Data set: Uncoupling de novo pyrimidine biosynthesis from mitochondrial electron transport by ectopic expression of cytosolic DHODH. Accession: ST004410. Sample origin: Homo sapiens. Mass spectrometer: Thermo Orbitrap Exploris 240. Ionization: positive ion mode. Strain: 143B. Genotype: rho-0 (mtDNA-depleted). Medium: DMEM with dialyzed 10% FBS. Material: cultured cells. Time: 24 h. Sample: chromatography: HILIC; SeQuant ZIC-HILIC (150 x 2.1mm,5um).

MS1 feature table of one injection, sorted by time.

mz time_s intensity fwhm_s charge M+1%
124.087 22 3.6e5 4 - -
98.071 22 3.0e5 5 - -
124.087 25 2.1e5 4 - -
234.077 29 9.3e5 6 - -
209.138 36 5.4e4 42 - -
87.092 40 2.1e5 4 - -
126.103 40 1.1e5 4 - -
102.066 40 8.0e4 4 - -
85.076 41 9.1e5 4 - -
103.087 41 3.5e5 3 - -
98.071 41 2.8e5 4 - -
122.071 41 6.3e4 6 - -
103.087 46 3.6e5 5 - -
102.066 46 3.3e5 5 - -
87.092 46 3.1e5 4 - -
98.071 46 2.2e5 5 - -
168.069 46 1.9e5 4 - -
73.076 46 1.2e5 8 - -
128.082 46 1.1e5 8 - -
117.066 46 1.1e5 4 - -
140.082 46 9.6e4 4 - -
97.076 46 6.0e4 11 - -
178.107 47 6.3e4 38 - -
85.076 48 6.1e5 4 - -
100.077 48 6.1e4 5 - -
405.200 52 5.2e4 37 - -
100.077 54 8.1e4 5 - -
445.165 58 9.6e4 36 - -
236.073 58 5.7e4 41 - -
342.202 62 7.5e4 3 - -
766.559 63 6.4e5 4 - -
84.285 63 3.3e5 8 - -
520.355 63 3.0e5 6 - -
788.544 64 9.0e5 6 1 47
568.457 64 8.1e5 6 1 39
812.544 64 7.3e5 5 1 57
762.528 64 6.8e5 6 1 40
625.519 64 6.2e5 4 1 31
492.324 64 5.4e5 7 1 49
814.560 64 3.7e5 6 1 58
627.535 64 3.7e5 5 - -
810.528 64 3.3e5 4 1 63
876.560 64 3.2e5 6 1 50
885.548 64 3.1e5 6 - -
596.489 64 3.0e5 6 - -
339.289 64 3.0e5 6 - -
642.494 64 2.9e5 9 - -
577.519 64 2.9e5 7 - -
385.274 64 2.9e5 4 - -
628.538 64 2.8e5 5 - -
884.544 64 2.7e5 4 - -
578.478 64 2.6e5 5 - -
740.523 65 8.7e5 16 1 47
708.513 65 8.6e5 12 1 36
742.540 65 6.3e5 10 - -
728.522 65 5.7e5 15 - -
550.447 65 5.6e5 6 1 43
618.400 65 5.6e5 7 1 38
722.513 65 3.7e5 16 1 53
494.348 65 3.3e5 9 - -
702.544 65 2.8e5 14 - -
734.497 65 2.3e5 4 - -
475.297 65 2.0e5 6 - -
852.559 65 1.9e5 6 - -
706.452 65 1.9e5 7 - -
344.228 65 1.8e5 6 - -
881.594 65 1.7e5 6 - -
835.532 65 1.7e5 4 - -
670.526 65 1.6e5 5 - -
522.416 65 1.5e5 5 - -
575.504 65 1.4e5 6 - -
87.512 66 1.0e6 5 - -
796.586 66 8.6e5 11 1 64
764.523 66 8.2e5 10 1 36
778.538 66 6.6e5 7 1 41
830.569 66 6.1e5 11 1 62
760.513 66 4.5e5 7 - -
748.549 66 3.6e5 17 - -
820.585 66 3.4e5 19 - -
87.064 66 3.3e5 11 - -
824.580 66 3.2e5 5 - -
746.485 66 2.8e5 6 - -
818.570 66 2.7e5 11 - -
75.609 66 2.4e5 8 - -
453.341 66 2.3e5 7 - -
752.522 66 2.3e5 7 - -
89.730 66 1.8e5 7 - -
83.064 66 1.8e5 8 - -
612.165 66 1.8e5 7 - -
90.178 66 1.6e5 8 - -
88.066 66 1.4e5 5 - -
804.554 67 1.0e6 10 1 53
149.023 67 1.0e6 15 - -
716.523 67 9.2e5 14 1 50
478.178 67 8.6e5 10 1 27
89.843 67 7.2e5 10 - -
86.952 67 6.8e5 10 - -
626.216 67 6.1e5 7 1 32
822.602 67 5.4e5 9 - -
371.101 67 5.4e5 8 - -
854.570 67 5.1e5 9 1 45
738.507 67 5.0e5 11 1 42
790.623 67 4.5e5 14 - -
452.337 67 4.4e5 19 - -
690.458 67 3.9e5 7 - -
78.616 67 3.8e5 12 - -
89.954 67 3.3e5 12 - -
81.171 67 3.2e5 10 - -
824.616 67 3.1e5 10 - -
576.411 67 3.0e5 7 - -
750.564 67 2.7e5 20 - -
92.510 67 2.7e5 10 - -
620.437 67 2.6e5 11 - -
85.843 67 2.4e5 9 - -
79.953 67 2.3e5 9 - -
408.369 67 2.2e5 20 - -
816.592 67 2.1e5 8 - -
196.651 67 2.1e5 13 - -
722.532 67 1.9e5 8 - -
67.798 67 1.8e5 6 - -
412.378 67 1.8e5 7 - -
190.398 67 1.7e5 4 - -
781.593 67 1.6e5 7 - -
802.596 67 1.5e5 7 - -
792.555 68 9.7e5 13 1 65
800.616 68 9.6e5 13 - -
78.504 68 9.3e5 12 - -
798.601 68 9.1e5 12 1 46
184.073 68 9.1e5 15 - -
84.397 68 8.2e5 12 - -
87.176 68 6.6e5 6 - -
862.632 68 6.2e5 12 1 54
650.440 68 5.5e5 16 - -
79.842 68 5.4e5 11 - -
856.585 68 5.3e5 7 1 70
684.203 68 5.1e5 11 1 55
82.956 68 5.1e5 12 - -
755.541 68 4.8e5 13 - -
690.507 68 4.7e5 11 - -
790.576 68 4.6e5 9 - -
811.669 68 4.6e5 12 - -
776.580 68 4.2e5 19 1 68
82.952 68 4.2e5 11 - -
84.733 68 3.8e5 13 - -
90.067 68 3.8e5 10 - -
532.385 68 3.6e5 11 - -
774.544 68 3.5e5 9 1 56
190.147 68 3.5e5 12 - -
85.399 68 3.3e5 10 - -
824.652 68 2.9e5 7 - -
700.235 68 2.8e5 10 - -
740.558 68 2.6e5 12 - -
688.527 68 2.6e5 10 - -
78.280 68 2.6e5 11 - -
87.623 68 2.5e5 14 - -
774.565 68 2.5e5 11 1 64
389.112 68 2.1e5 6 - -
92.734 68 2.0e5 8 - -
88.290 68 1.9e5 8 - -
662.512 68 1.8e5 13 - -
190.145 68 1.8e5 13 - -
189.643 68 1.8e5 7 - -
882.601 68 1.8e5 9 - -
84.062 68 1.7e5 7 - -
577.367 68 1.4e5 7 - -
664.528 69 8.4e5 11 - -
752.560 69 8.1e5 14 1 59
776.559 69 4.1e5 18 1 66
858.600 69 3.8e5 11 1 81
81.618 69 3.1e5 9 - -
78.175 69 2.9e5 15 - -
840.647 69 2.8e5 17 1 85
183.139 69 2.4e5 7 - -
634.480 69 2.2e5 10 - -
81.619 69 2.0e5 10 - -
636.496 69 2.0e5 13 - -
82.728 69 1.8e5 7 - -
728.559 69 1.8e5 7 - -
87.624 69 1.6e5 6 - -
463.131 69 1.5e5 6 - -
633.419 70 3.3e5 20 - -
71.085 70 3.3e5 13 - -
780.590 70 2.8e5 8 - -
83.068 70 2.4e5 11 - -
678.471 70 2.3e5 12 - -
484.363 70 1.5e5 7 - -
794.572 71 1.0e6 13 1 60
689.559 71 1.0e6 11 - -
822.638 71 7.6e5 13 1 69
860.616 71 6.7e5 11 1 60
798.565 71 4.0e5 15 - -
400.244 71 3.8e5 17 - -
864.647 71 3.6e5 14 1 67
726.536 71 3.4e5 14 - -
816.640 71 3.3e5 15 - -
87.399 71 3.3e5 11 - -
729.526 71 3.0e5 11 - -
400.305 71 2.7e5 13 - -
651.443 71 2.6e5 7 - -
383.218 71 2.3e5 8 - -
165.055 71 1.9e5 17 - -
733.592 72 6.8e5 10 - -
801.620 72 5.4e5 14 - -
798.632 72 4.6e5 10 1 45
526.314 72 3.0e5 7 - -
812.672 72 2.9e5 8 - -
821.588 72 2.3e5 8 - -
540.426 72 1.9e5 14 - -
678.544 72 1.8e5 8 - -
84.509 72 5.8e5 18 - -
743.542 72 3.4e5 13 - -
676.455 72 2.6e5 14 - -
438.378 72 2.3e5 7 - -
466.316 72 2.1e5 10 - -
530.288 73 7.3e5 20 - -
733.237 73 6.9e5 9 2 48
550.351 73 4.8e5 21 - -
437.374 73 2.8e5 19 - -
665.531 73 2.7e5 12 - -
558.319 73 2.6e5 10 - -
498.379 73 2.4e5 8 - -
823.604 73 2.4e5 12 - -
277.199 73 2.2e5 4 - -
880.284 74 9.1e5 6 - -
508.376 74 7.6e5 22 - -
733.403 74 4.8e5 8 3 69
322.238 74 3.9e5 6 - -
550.387 74 2.9e5 21 - -
572.335 74 2.4e5 8 - -
309.170 74 1.7e5 6 - -
370.295 74 1.6e5 5 - -
397.259 75 7.6e5 21 - -
226.925 75 5.4e5 14 - -
295.210 75 4.9e5 20 - -
484.327 75 4.0e5 14 - -
145.050 75 2.8e5 11 - -
775.640 75 2.8e5 11 - -
729.591 75 2.0e5 13 - -
300.202 75 1.8e5 11 - -
101.302 75 1.7e5 5 - -
825.620 75 1.6e5 11 - -
413.253 76 4.3e5 8 - -
344.243 76 3.9e5 18 - -
350.327 76 2.5e5 14 - -
325.201 76 2.5e5 12 - -
490.280 76 2.3e5 8 - -
879.481 77 7.8e5 4 1 63
295.190 77 7.4e5 14 - -
524.335 77 5.3e5 20 - -
369.227 77 2.3e5 13 - -
311.185 78 6.5e5 11 - -
293.175 78 4.5e5 13 - -
227.201 78 4.3e5 23 - -
386.254 78 3.9e5 19 - -
312.217 78 3.9e5 14 - -
343.332 78 3.7e5 21 - -
197.117 78 3.5e5 10 - -
554.288 78 3.4e5 20 - -
299.258 78 2.6e5 8 - -
222.121 78 2.3e5 9 - -
336.311 78 2.3e5 15 - -
356.279 78 2.3e5 14 - -
129.055 78 2.1e5 6 - -
295.227 78 2.1e5 8 - -
277.180 79 1.0e6 19 - -
259.190 79 6.6e5 17 - -
491.247 79 5.7e5 19 - -
510.392 79 4.6e5 20 - -
404.264 79 4.3e5 6 - -
278.211 79 4.0e5 10 - -
329.154 79 3.6e5 19 - -
78.504 79 3.6e5 7 - -
384.238 79 3.4e5 9 - -
442.280 79 3.0e5 9 - -
262.144 79 2.9e5 27 - -
531.291 79 2.5e5 13 - -
299.185 79 2.5e5 7 - -
237.196 79 2.2e5 23 - -
798.366 79 2.1e5 6 - -
310.202 79 1.7e5 13 - -
312.253 80 7.4e5 15 - -
249.206 80 5.3e5 12 - -
432.230 80 5.0e5 11 - -
127.039 80 4.5e5 8 - -
474.248 80 4.5e5 17 - -
690.562 80 4.4e5 20 - -
119.049 80 3.9e5 16 - -
297.243 80 3.2e5 10 - -
509.380 80 3.0e5 10 - -
326.233 80 2.6e5 18 - -
87.044 80 2.4e5 18 - -
263.091 81 9.9e5 18 1 17
147.065 81 8.9e5 21 - -
792.386 81 8.7e5 11 1 28
413.177 81 6.1e5 18 - -
226.927 81 6.0e5 26 - -
328.212 81 5.1e5 14 - -
255.159 81 5.1e5 10 - -
401.160 81 3.6e5 13 - -
494.360 81 3.4e5 20 - -
418.223 81 3.2e5 12 - -
418.187 81 3.1e5 19 - -
263.237 81 3.0e5 13 - -
101.060 81 3.0e5 18 - -
272.185 81 2.9e5 11 - -
239.164 81 2.9e5 16 - -
97.046 81 2.9e5 14 - -
328.248 81 2.8e5 14 - -
283.190 81 2.4e5 10 - -
272.222 81 2.3e5 15 - -
237.112 81 2.3e5 6 - -
277.128 81 2.0e5 7 - -
278.248 82 6.1e5 18 - -
69.033 82 4.7e5 14 - -
310.238 82 4.1e5 15 - -
480.345 82 4.0e5 20 - -
101.303 82 3.8e5 9 - -
395.243 82 3.4e5 22 - -
502.293 82 3.4e5 20 - -
195.138 82 3.1e5 19 - -
498.346 82 3.1e5 20 - -
298.201 82 3.0e5 15 - -
544.339 82 2.8e5 21 - -
179.107 82 2.8e5 15 - -
415.211 82 2.7e5 15 - -
508.304 82 2.7e5 15 - -
119.050 82 2.5e5 9 - -
237.148 82 2.5e5 13 - -
342.264 82 2.3e5 9 - -
108.060 82 2.3e5 10 - -
435.343 82 2.3e5 14 - -
251.201 82 2.0e5 7 - -
163.075 83 9.1e5 12 - -
482.324 83 6.2e5 18 1 30
249.112 83 6.0e5 14 - -
101.051 83 3.8e5 15 - -
96.794 83 3.7e5 18 - -
203.107 83 3.7e5 16 - -
85.028 83 3.0e5 12 - -
97.045 83 2.1e5 16 - -
420.202 84 9.9e5 14 1 25
176.071 84 9.8e5 9 - -
483.364 84 5.0e5 15 - -
428.264 84 4.9e5 12 - -
460.269 84 4.9e5 19 - -
454.293 84 4.7e5 16 - -
438.298 84 4.7e5 16 - -
259.169 84 4.6e5 20 - -
432.258 84 4.2e5 10 - -
429.207 84 3.4e5 18 - -
191.164 84 3.4e5 9 - -
279.232 84 3.2e5 16 - -
251.185 84 2.9e5 8 - -
506.360 84 2.5e5 7 - -
442.317 84 2.3e5 26 - -
241.180 84 2.3e5 16 - -
508.340 84 2.0e5 9 - -
199.180 84 1.7e5 13 - -
239.128 85 8.7e5 13 - -
265.107 85 7.3e5 19 - -
480.309 85 6.9e5 16 1 25
405.194 85 5.4e5 16 - -
525.375 85 5.3e5 20 - -
524.299 85 3.8e5 19 - -
466.329 85 3.6e5 12 - -
352.133 85 3.4e5 8 - -
311.180 85 3.2e5 26 - -
181.159 85 2.6e5 16 - -
323.185 85 2.6e5 15 - -
258.279 85 2.1e5 10 - -
254.248 85 2.0e5 7 - -
414.248 85 2.0e5 7 - -
322.238 85 1.9e5 17 - -
510.355 85 1.9e5 8 - -
235.169 85 1.8e5 9 - -
212.092 85 1.7e5 7 - -
228.196 86 9.1e5 15 - -
403.175 86 6.3e5 13 - -
380.164 86 6.2e5 8 - -
314.269 86 5.5e5 17 - -
315.174 86 4.7e5 27 - -
387.154 86 4.6e5 6 - -
211.133 86 3.7e5 13 - -
330.264 86 3.2e5 20 - -
408.324 86 2.5e5 13 - -
508.181 86 2.5e5 18 - -
122.068 86 2.3e5 13 - -
458.235 86 1.8e5 6 - -
183.078 86 7.2e5 9 - -
432.280 86 5.0e5 8 - -
436.355 86 4.4e5 19 - -
289.248 86 3.9e5 6 - -
253.180 86 3.3e5 14 - -
180.175 86 3.0e5 4 - -
258.206 86 2.9e5 10 - -
217.107 86 2.6e5 16 - -
526.314 86 2.1e5 6 - -
357.088 86 2.0e5 10 - -
728.521 86 2.0e5 10 - -
178.123 86 1.9e5 6 - -
